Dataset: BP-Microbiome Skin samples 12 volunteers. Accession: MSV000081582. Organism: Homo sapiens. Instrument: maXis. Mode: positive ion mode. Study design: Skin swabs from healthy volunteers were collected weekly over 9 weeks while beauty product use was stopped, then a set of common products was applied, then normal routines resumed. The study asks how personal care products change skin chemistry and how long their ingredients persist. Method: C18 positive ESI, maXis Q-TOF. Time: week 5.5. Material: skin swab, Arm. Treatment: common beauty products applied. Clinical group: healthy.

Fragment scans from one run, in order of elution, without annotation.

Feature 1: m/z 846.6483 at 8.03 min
846.6447;100
173.1559;57
843.5773;38
402.8597;35
115.1135;34
131.0666;31
290.8678;31
255.2384;30
557.2971;30
427.3409;29
844.6282;29
227.1551;28
843.1207;28
610.1006;27
100.0859;27
844.6043;27
409.3456;26
844.7723;26

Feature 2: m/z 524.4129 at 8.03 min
524.4079;100
521.3385;66
479.4021;49
480.4020;47
384.2310;46
487.3111;43
99.0385;43
257.2496;39
195.1266;37
483.2296;36
516.0081;35
313.2765;34
460.8282;34
382.3277;33
177.1119;33
284.1801;33
131.0848;32
516.3436;31

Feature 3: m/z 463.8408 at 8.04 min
115.1104;100
117.0915;85
243.1762;61
81.0317;52
232.2001;49
389.2464;49
173.1530;46
231.1929;46
175.1678;44
185.1375;39
251.1874;36
177.1096;35
301.7319;34
233.1772;33
186.1267;32
369.2603;32
244.1750;32
456.3179;32

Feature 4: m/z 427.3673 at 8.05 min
149.0623;100
427.3706;57
410.3436;50
155.1822;50
296.6839;50
187.1533;49
369.9749;47
273.2220;46
427.3618;46
123.1139;45
105.0686;44
152.1413;44
106.0388;43
247.2382;43
367.3336;43
391.3164;43
272.1912;42
324.3242;42

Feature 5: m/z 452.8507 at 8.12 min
117.0914;100
115.1118;88
173.1531;61
175.1333;35
291.2115;23
233.1739;21
231.1969;20
174.1553;17
76.0798;16
407.2999;15
234.1759;12
101.0958;12
118.0922;12
347.2814;10
349.2619;10
204.1645;9
203.1716;9
369.2682;9

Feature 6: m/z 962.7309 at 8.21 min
962.7325;100
173.1527;34
115.1126;30
116.1137;18
117.0882;17
221.1310;16
231.1904;15
649.4568;15
242.8687;14
289.2354;14
175.1319;13
491.8056;13
493.9063;13
94.0617;13
351.3969;13
516.6591;13
551.2773;13
101.0947;13

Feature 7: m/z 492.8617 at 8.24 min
115.1107;100
173.1554;77
243.1732;68
289.2379;50
185.1325;40
231.1936;40
81.0311;28
215.1620;28
285.2296;25
159.1395;25
492.8661;24
117.0917;23
307.2296;22
137.0971;19
143.1040;19
480.3883;19
272.1922;19
290.2337;19

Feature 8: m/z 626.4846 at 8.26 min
626.4919;100
118.9802;60
591.3947;58
90.9794;52
439.1159;51
289.2016;48
279.1883;47
324.9921;47
607.3579;46
206.1944;45
557.4369;45
248.1796;44
301.1447;44
623.3489;44
251.0598;43
557.6857;43
127.1475;43
125.1336;39

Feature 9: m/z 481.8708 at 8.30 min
173.1535;100
115.1123;82
117.0915;62
175.1321;30
233.1734;24
231.1955;21
115.0760;15
174.1556;14
101.0965;14
289.2360;12
349.2589;12
203.1620;11
347.2766;11
234.1785;9
249.2069;8
137.1099;8
184.8891;7
116.1157;7

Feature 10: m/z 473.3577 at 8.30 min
117.0919;100
173.1519;86
115.1111;68
175.1334;49
233.1718;31
308.2305;23
99.0790;22
174.1483;22
176.1451;22
115.0751;21
349.2629;21
116.1148;21
292.2230;20
305.8618;20
145.1205;19
101.0945;18
441.3602;18
123.1160;17

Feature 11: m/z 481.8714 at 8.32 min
115.1126;100
173.1528;75
117.0915;73
175.1322;60
233.1752;37
231.1957;35
214.1552;29
101.0962;22
176.1336;17
291.2170;17
116.1148;15
174.1539;13
251.1804;13
241.1987;10
347.2778;10
177.1364;10
269.7177;9
203.1616;8

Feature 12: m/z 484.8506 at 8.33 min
115.1122;100
173.1539;82
117.0911;60
175.1318;29
231.1966;20
233.1726;14
214.1538;13
185.1328;13
81.0323;13
118.0937;9
99.0813;9
249.2056;9
291.2155;8
176.1327;7
116.1136;7
243.1726;7
174.1575;6
234.1766;6

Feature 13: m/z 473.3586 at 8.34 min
117.0910;100
175.1339;53
173.1564;44
115.1106;31
233.1728;21
137.1097;16
115.0821;15
367.2727;15
108.0854;15
371.2532;14
368.7562;14
246.0238;13
349.2611;13
313.2771;13
157.1215;12
176.1357;12
118.1019;11
409.8726;11

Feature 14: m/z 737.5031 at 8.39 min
173.1519;100
115.1109;90
117.0913;71
233.1724;51
175.1316;38
292.2219;36
118.0963;29
316.7382;26
203.1638;26
425.3128;26
115.0759;26
407.2976;26
222.1611;25
232.1952;25
291.2366;25
270.2168;24
289.2052;24
523.3779;24

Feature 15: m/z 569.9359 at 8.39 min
157.1252;100
206.1370;95
99.0833;67
215.1649;45
567.6184;41
168.0405;35
235.2343;33
560.9208;31
351.2370;29
96.1165;29
233.1741;27
563.3868;27
216.1781;26
115.9660;26
235.1579;26
262.2042;26
367.2725;26
231.9771;25

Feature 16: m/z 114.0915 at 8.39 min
114.0894;100
111.0149;62
101.5088;41

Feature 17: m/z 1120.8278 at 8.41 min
1120.8285;100
233.1805;39
117.0953;37
426.3421;29
158.1254;28
241.0813;28
888.4362;27
157.1327;27
734.7090;27
1026.6133;27
1118.9534;27
506.7166;26
157.1165;25
963.5786;24
972.3178;23
667.6176;22
465.8424;21
713.6320;21

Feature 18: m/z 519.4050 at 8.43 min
173.1528;100
115.1099;97
175.1348;65
214.1558;59
231.1924;52
81.0328;50
101.0955;50
159.1403;49
243.1740;49
291.2149;49
269.7150;47
185.1298;45
517.3800;42
109.9075;39
252.1838;39
232.1922;36
407.3084;36
510.8894;35

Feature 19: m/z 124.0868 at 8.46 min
124.0870;100
83.7129;18

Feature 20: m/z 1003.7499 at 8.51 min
173.1533;100
115.1136;54
231.1953;34
1003.7540;18
347.2760;17
117.0909;14
174.1568;13
249.2047;10
175.1330;10
191.1628;10
289.2379;10
232.1979;10
465.3520;9
233.1724;8
307.2453;8
189.1517;8
655.5113;7
135.1218;7

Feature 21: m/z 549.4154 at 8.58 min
540.9015;100
133.0871;75
124.0797;60
414.7597;52
549.4125;45
541.3979;40
544.9007;39
177.1106;39
269.7206;38
252.1511;37
210.1139;37
541.4390;31
314.2560;30
140.0269;30
301.2175;30
331.2111;30
547.4246;30
173.1555;29

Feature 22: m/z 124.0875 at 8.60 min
124.0868;100
124.0332;26
123.7876;22
123.0919;18

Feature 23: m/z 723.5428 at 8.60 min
117.0895;100
487.3199;66
331.2136;59
270.7093;57
101.0628;55
563.8867;52
561.4110;51
723.5513;51
721.9952;47
115.0748;46
233.1752;45
415.3280;45
599.4434;45
175.1404;45
159.1397;44
352.8113;44
631.7923;44
283.1790;43

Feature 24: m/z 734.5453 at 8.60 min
117.0920;100
173.1567;77
349.2783;61
599.4218;61
599.4371;61
291.2061;57
291.2544;57
192.1412;54
181.1512;52
115.1178;50
600.4326;50
291.9503;49
309.2299;49
320.1547;48
344.4229;45
262.1930;41
87.0412;40
115.0772;39

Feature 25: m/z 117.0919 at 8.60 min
99.0603;100

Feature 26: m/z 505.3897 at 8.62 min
499.3545;100
497.3869;81
497.8805;80
89.0589;70
362.2195;58
496.8842;58
489.8078;57
500.3477;50
355.7859;47
378.3151;46
84.0899;46
377.8048;46
133.0882;44
295.6848;44
210.1137;44
373.2331;42
417.2300;41
293.0109;40

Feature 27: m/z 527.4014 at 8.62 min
524.3558;100
524.8584;60
485.3424;47
215.1476;33
243.1882;32
266.8421;32
117.0883;27
97.1033;27
140.0763;27
525.3622;27
127.0737;26
427.3283;26
332.7795;26
524.4048;26
209.0246;25
485.3862;25
87.0448;25
304.8303;23

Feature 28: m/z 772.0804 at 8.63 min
173.1517;100
115.1113;63
117.0907;63
231.1935;48
196.8607;47
347.2878;34
241.1989;34
712.5339;32
250.1994;32
298.7410;32
359.2553;32
115.1262;31
770.5593;30
157.1198;30
385.7989;29
502.8760;28
700.5023;28
299.2365;26

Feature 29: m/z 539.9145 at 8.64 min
117.0915;100
115.1114;77
231.1953;71
173.1540;60
233.1752;49
214.1546;30
193.1400;28
174.1566;24
406.3264;24
151.1180;24
232.1316;23
305.2330;23
234.1958;22
269.7135;22
101.0992;21
175.1414;21
366.2675;21
115.0750;21

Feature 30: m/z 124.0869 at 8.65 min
124.0865;100
105.9528;15

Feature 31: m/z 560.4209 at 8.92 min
117.0909;100
175.1322;56
173.1546;39
115.1116;34
233.1742;31
115.0755;21
349.2657;14
291.2184;12
118.0936;11
101.0966;11
174.1538;9
142.1094;8
483.3543;7
173.1163;7
299.2610;7
549.4126;7
146.1114;7
541.4041;7

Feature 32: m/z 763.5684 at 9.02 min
175.1333;100
115.1109;93
173.1541;91
117.0917;75
233.1743;27
231.1967;27
366.7854;26
101.0946;26
643.1862;21
192.1799;20
761.2689;20
159.1422;20
234.1838;20
540.4149;18
582.9178;18
224.1629;18
291.2123;18
310.2201;18

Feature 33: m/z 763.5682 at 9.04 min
173.1517;100
117.0926;82
233.1738;62
175.1333;58
255.2312;53
227.2020;42
115.1148;40
407.2946;37
291.2170;33
307.2580;32
101.0728;31
283.2611;28
425.3379;28
581.4501;28
149.0942;27
187.1561;27
448.2957;27
239.1658;27

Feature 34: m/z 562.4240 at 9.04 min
115.1117;100
562.4266;50
173.1542;48
101.0942;34
175.1306;33
231.1941;28
270.2179;22
173.1871;21
117.0901;21
298.7387;20
142.1309;19
435.2968;19
330.2425;18
227.2001;18
232.1977;18
429.3406;18
533.3261;18
114.9792;18

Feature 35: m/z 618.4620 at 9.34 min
117.0913;100
173.1536;70
175.1319;52
115.1112;52
233.1753;23
115.0747;17
101.0954;16
291.2169;16
251.1861;15
231.1973;15
174.1579;13
615.9378;13
116.1121;12
185.1380;10
350.2728;10
349.2607;9
117.1142;9
203.1615;9

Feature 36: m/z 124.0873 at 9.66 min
124.0886;100
123.0898;18
124.0372;17
123.9645;12

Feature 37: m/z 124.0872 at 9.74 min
124.0875;100
107.0668;22

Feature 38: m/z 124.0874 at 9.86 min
124.0873;100
84.0718;3

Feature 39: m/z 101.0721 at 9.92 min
101.0707;100

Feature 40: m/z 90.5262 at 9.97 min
88.0234;100
79.0188;33
87.9820;5
81.9254;3

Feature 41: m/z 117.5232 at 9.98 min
100.0255;100
115.9744;100
111.0189;76
82.0136;73
114.9540;61
102.9680;49

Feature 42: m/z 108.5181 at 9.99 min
87.0046;100
98.0145;59
90.9484;54
96.0097;37
86.0059;27
99.0195;16
89.9752;15
105.0194;15
97.0287;14
100.0329;13
89.0105;11
95.0145;11
78.0016;11
82.9976;11
97.0071;10
106.0139;10
88.9523;8
99.1106;8

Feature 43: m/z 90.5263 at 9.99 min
88.0242;100
79.0196;52
87.0032;34
79.0379;19

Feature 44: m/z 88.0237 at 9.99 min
78.0024;100
88.0230;82
86.0036;62
